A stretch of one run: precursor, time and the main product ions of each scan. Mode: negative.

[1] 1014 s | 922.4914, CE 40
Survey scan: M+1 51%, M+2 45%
strong (>30%): 116.9287
weak (<5%): 99.9255

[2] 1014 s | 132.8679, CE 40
strong (>30%): 132.8680
weak (<5%): 97.9315

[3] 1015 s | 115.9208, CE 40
strong (>30%): 99.9258
medium (5-30%): 97.9312

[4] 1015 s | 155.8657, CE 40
strong (>30%): 57.9750 155.8652
medium (5-30%): 64.0967 152.9424

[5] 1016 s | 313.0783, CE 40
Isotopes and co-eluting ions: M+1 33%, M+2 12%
strong (>30%): 74.9902 91.0218 93.0011

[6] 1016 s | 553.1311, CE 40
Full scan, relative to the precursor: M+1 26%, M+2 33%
strong (>30%): 99.9258 116.9287
medium (5-30%): 70.0270 553.1296

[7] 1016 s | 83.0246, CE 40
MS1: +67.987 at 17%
strong (>30%): 83.0247
weak (<5%): 52.1404 54.0124 65.4308 66.3664 75.4241 77.7218

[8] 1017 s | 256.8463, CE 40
strong (>30%): 116.9286
medium (5-30%): 99.9258

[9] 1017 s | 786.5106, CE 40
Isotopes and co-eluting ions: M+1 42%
strong (>30%): 60.0060 96.0198 212.7982 266.2089 303.2332 389.7619 596.9850

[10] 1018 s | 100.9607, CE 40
strong (>30%): 100.9608
medium (5-30%): 83.9304

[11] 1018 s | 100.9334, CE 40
strong (>30%): 100.9334
weak (<5%): 83.9304

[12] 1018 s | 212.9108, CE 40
strong (>30%): 118.9242 197.9920
medium (5-30%): 92.0807 100.9337 115.9206 212.9118
weak (<5%): 168.9894

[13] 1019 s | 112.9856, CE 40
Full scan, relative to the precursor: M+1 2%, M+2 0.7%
strong (>30%): 68.9952

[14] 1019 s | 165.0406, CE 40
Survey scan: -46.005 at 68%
strong (>30%): 149.0096
medium (5-30%): 74.9905 93.0011 165.0408

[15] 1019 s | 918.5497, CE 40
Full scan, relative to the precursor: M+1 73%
strong (>30%): 112.9854 744.1820 774.1844
medium (5-30%): 139.1862 223.0770 462.8190

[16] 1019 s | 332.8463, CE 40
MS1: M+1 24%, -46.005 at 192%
strong (>30%): 99.9255 116.9290 174.8640
medium (5-30%): 199.2174 290.7935 326.7555

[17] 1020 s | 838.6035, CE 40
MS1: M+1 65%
strong (>30%): 303.2318
medium (5-30%): 78.9589 92.0866 431.1343 534.7480

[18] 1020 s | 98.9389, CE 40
strong (>30%): 98.9390
weak (<5%): 70.0636 76.0397

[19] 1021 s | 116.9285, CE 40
strong (>30%): 89.0144 90.0096
medium (5-30%): 65.0137

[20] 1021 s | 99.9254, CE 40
strong (>30%): 55.0293 69.0088

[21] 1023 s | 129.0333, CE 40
strong (>30%): 89.0144 102.0222 129.0332
medium (5-30%): 50.0028 64.0061 65.0139 74.0034 76.0061 90.0096 101.0147 102.0102 103.0175
weak (<5%): 77.0141 103.0301

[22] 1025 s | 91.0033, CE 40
strong (>30%): 50.0029 64.0187 65.0139
medium (5-30%): 64.0061 91.0068

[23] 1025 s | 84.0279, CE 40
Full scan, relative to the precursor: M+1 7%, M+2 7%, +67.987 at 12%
strong (>30%): 84.0281
medium (5-30%): 68.0011

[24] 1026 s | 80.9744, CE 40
strong (>30%): 57.9374 68.9151

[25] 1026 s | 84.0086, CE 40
strong (>30%): 68.0008
medium (5-30%): 69.0543

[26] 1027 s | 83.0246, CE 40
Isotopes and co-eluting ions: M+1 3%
strong (>30%): 83.0247
weak (<5%): 68.0010

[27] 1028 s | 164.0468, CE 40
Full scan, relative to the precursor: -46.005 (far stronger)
strong (>30%): 51.5481 65.9977 93.2439 95.4310

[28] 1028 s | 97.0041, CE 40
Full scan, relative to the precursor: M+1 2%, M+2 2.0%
strong (>30%): 97.0043
medium (5-30%): 55.0636 69.0089

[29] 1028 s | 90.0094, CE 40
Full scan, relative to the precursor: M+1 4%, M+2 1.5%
strong (>30%): 90.0094
weak (<5%): 62.0031

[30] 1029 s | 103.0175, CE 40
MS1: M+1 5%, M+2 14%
strong (>30%): 59.0132 76.0061 103.0175
medium (5-30%): 50.0027
weak (<5%): 95.1259

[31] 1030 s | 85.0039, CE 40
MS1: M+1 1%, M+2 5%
strong (>30%): 85.0040
weak (<5%): 57.9927 58.0742

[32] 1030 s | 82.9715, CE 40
strong (>30%): 68.0008

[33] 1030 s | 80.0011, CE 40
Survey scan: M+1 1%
strong (>30%): 64.0061 80.0011
medium (5-30%): 77.0139
weak (<5%): 50.0028

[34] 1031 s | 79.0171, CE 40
strong (>30%): 64.0061 79.0170
medium (5-30%): 77.0140

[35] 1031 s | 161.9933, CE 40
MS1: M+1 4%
strong (>30%): 54.6576 56.1565 57.7263 64.9972 73.9561 82.0013

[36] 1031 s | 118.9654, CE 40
strong (>30%): 118.9658
medium (5-30%): 54.9529 65.0138 66.0092 67.0293 72.9721 90.0092 91.0300 92.0153 92.0253

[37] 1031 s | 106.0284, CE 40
strong (>30%): 65.9981 79.0296
medium (5-30%): 65.0137

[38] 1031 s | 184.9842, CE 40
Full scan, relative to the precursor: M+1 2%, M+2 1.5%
strong (>30%): 118.9929
medium (5-30%): 52.0808 56.9116 90.0710 119.0331 133.9437 184.9843

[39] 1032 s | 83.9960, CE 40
strong (>30%): 57.9013 63.0069 83.9961

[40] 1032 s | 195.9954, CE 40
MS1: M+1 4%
strong (>30%): 66.0143 115.8561 119.0934 162.8233

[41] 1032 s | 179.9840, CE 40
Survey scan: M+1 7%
strong (>30%): 63.1371 82.7516 89.7104 90.9267 100.7990 100.8107

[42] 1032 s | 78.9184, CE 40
strong (>30%): 78.9185
medium (5-30%): 64.0062
weak (<5%): 63.0172 77.0141

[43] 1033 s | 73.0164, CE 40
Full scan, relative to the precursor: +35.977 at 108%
strong (>30%): 50.1311 51.4882 55.2457 56.9078 66.3403 73.0165

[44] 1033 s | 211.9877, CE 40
strong (>30%): 54.4475 59.4586 78.6079 106.8366 149.4322 182.1748

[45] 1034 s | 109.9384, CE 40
strong (>30%): 58.0293 83.0247 109.9384
medium (5-30%): 62.0930 104.1343

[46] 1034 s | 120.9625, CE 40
strong (>30%): 120.9626
medium (5-30%): 74.9877 93.0206 101.0233

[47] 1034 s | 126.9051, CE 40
strong (>30%): 126.9051
weak (<5%): 53.6812 63.8754 123.2406

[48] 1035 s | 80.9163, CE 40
strong (>30%): 80.9164
medium (5-30%): 81.0453
weak (<5%): 80.0014

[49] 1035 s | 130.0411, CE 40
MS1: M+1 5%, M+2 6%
strong (>30%): 73.8430

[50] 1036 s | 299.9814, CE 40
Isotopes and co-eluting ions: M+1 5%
strong (>30%): 78.5287 91.1987 122.0271 185.6131 207.2220 227.6281 275.4168 277.5536

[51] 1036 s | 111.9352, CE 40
strong (>30%): 74.8201 92.1335

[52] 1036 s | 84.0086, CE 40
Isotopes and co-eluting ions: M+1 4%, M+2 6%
strong (>30%): 50.6898 52.1479 62.5139

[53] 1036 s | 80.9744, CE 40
strong (>30%): 53.9641 56.0577

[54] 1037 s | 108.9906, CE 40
strong (>30%): 61.9794 65.9979 108.9906

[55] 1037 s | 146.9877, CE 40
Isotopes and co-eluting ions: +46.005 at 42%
strong (>30%): 57.2249 74.7122 76.2093

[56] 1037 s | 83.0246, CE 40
strong (>30%): 82.9538 83.0247

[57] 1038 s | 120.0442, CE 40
strong (>30%): 93.0206
medium (5-30%): 72.9721 74.9691 77.9661 92.0245

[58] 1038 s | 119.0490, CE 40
strong (>30%): 72.9719
medium (5-30%): 62.9098 93.0209

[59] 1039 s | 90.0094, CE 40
strong (>30%): 90.0096
weak (<5%): 51.4741 72.5715 79.1658 87.7686

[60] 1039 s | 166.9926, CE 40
strong (>30%): 70.9724 113.0625 154.1052 166.9924

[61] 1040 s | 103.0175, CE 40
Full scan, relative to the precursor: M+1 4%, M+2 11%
strong (>30%): 57.8162 61.1671 88.7805 103.0171

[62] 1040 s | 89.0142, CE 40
strong (>30%): 89.0143
medium (5-30%): 62.0032

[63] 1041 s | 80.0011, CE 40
strong (>30%): 80.0014
medium (5-30%): 64.0062

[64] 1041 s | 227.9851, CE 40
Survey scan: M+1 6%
strong (>30%): 113.9920 161.9931 179.9842
medium (5-30%): 104.0437 118.9800 137.0518

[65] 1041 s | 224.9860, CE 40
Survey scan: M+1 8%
strong (>30%): 60.6924 62.4182 80.8543 127.7219 158.9941 161.0385 213.7469

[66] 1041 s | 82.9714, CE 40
strong (>30%): 56.4853 61.5160 68.8422

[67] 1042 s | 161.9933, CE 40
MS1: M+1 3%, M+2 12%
strong (>30%): 60.9985 70.8409 95.6624 113.9922 130.3098 161.9938

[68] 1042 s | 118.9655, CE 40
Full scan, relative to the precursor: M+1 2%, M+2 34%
strong (>30%): 118.9658
medium (5-30%): 72.9720
weak (<5%): 59.6114 75.5485 89.2025 115.0601

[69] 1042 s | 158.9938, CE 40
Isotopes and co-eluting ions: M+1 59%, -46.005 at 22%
strong (>30%): 53.3377 62.1589 81.7035

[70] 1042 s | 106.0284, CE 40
strong (>30%): 70.6845 78.9348 87.9249 91.2306

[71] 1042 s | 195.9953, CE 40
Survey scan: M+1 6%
strong (>30%): 53.9866 69.4772 89.3036 100.3944 148.1336

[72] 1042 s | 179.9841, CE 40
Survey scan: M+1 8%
strong (>30%): 51.6542 54.7906 65.0898 68.2389 84.3847 104.6737 105.1772 109.4659 156.4868 179.9839

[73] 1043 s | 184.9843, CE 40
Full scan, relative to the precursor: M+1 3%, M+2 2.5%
strong (>30%): 118.9929
medium (5-30%): 66.9258 76.9619 184.9842

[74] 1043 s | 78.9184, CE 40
strong (>30%): 78.9185
weak (<5%): 54.7990 61.9570 64.0062

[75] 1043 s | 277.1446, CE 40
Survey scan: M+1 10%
strong (>30%): 56.7860 63.1421 74.0434 84.2130 89.2855 99.3373 104.2379 156.7136 175.4563 205.8427

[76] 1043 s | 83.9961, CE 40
strong (>30%): 83.9963

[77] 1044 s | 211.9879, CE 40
strong (>30%): 50.4919 52.9455 56.5366 66.3746 83.2395 94.4906 95.4346 198.0699 200.9594

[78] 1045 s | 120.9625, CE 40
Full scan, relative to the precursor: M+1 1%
strong (>30%): 74.9691 120.9624
medium (5-30%): 93.0205 111.0896

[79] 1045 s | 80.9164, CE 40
strong (>30%): 80.9164
weak (<5%): 62.8446

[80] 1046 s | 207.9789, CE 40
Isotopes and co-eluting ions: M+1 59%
strong (>30%): 55.8255 59.1976 86.6955 92.0813 121.3386 126.1498 169.7365 170.5091

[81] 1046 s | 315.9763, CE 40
strong (>30%): 66.9430 85.7105 119.4542

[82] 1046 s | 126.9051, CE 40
strong (>30%): 126.9052
medium (5-30%): 50.7429 63.4639 73.4030 76.6472 115.9660 117.6883

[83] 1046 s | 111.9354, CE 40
strong (>30%): 51.0563 63.2210 86.4237 97.6908 103.2146 111.9353

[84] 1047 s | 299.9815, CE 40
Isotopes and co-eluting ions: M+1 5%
strong (>30%): 69.8812 74.9251 92.0872 205.2305 285.7990

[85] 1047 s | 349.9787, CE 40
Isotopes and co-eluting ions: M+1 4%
strong (>30%): 59.8329 92.8798 105.6001 108.4932 109.9932 174.3963 199.0443 249.4253

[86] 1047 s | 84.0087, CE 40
strong (>30%): 80.9706

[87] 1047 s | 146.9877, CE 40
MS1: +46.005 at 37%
strong (>30%): 54.8426 58.7577 79.9523 84.3971 86.6773

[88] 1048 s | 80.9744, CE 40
strong (>30%): 51.9354 57.9275 71.8966

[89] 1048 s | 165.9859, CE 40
strong (>30%): 68.9645 106.5976 111.3545 119.8531 121.3558 146.1791 155.5476

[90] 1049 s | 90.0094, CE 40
strong (>30%): 90.0096
weak (<5%): 58.1903 65.4393

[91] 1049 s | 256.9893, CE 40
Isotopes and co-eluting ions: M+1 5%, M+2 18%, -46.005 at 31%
strong (>30%): 50.1217 50.4827 51.5295 62.7822 65.6544 112.4201 129.9772 153.0176 237.9904

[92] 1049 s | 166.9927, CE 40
strong (>30%): 51.9113 69.9514 143.1476 166.9931

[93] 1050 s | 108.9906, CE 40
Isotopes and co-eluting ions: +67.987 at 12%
strong (>30%): 52.4265 69.4563 74.7739 86.2803 103.1676

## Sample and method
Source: Canis lupus familiaris
Acquired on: Thermo Q Exactive Orbitrap
This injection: material: serum; chromatography: Reversed phase; ACE Excel 2 C18-PFP (100 x 2.1mm, 2um)
Data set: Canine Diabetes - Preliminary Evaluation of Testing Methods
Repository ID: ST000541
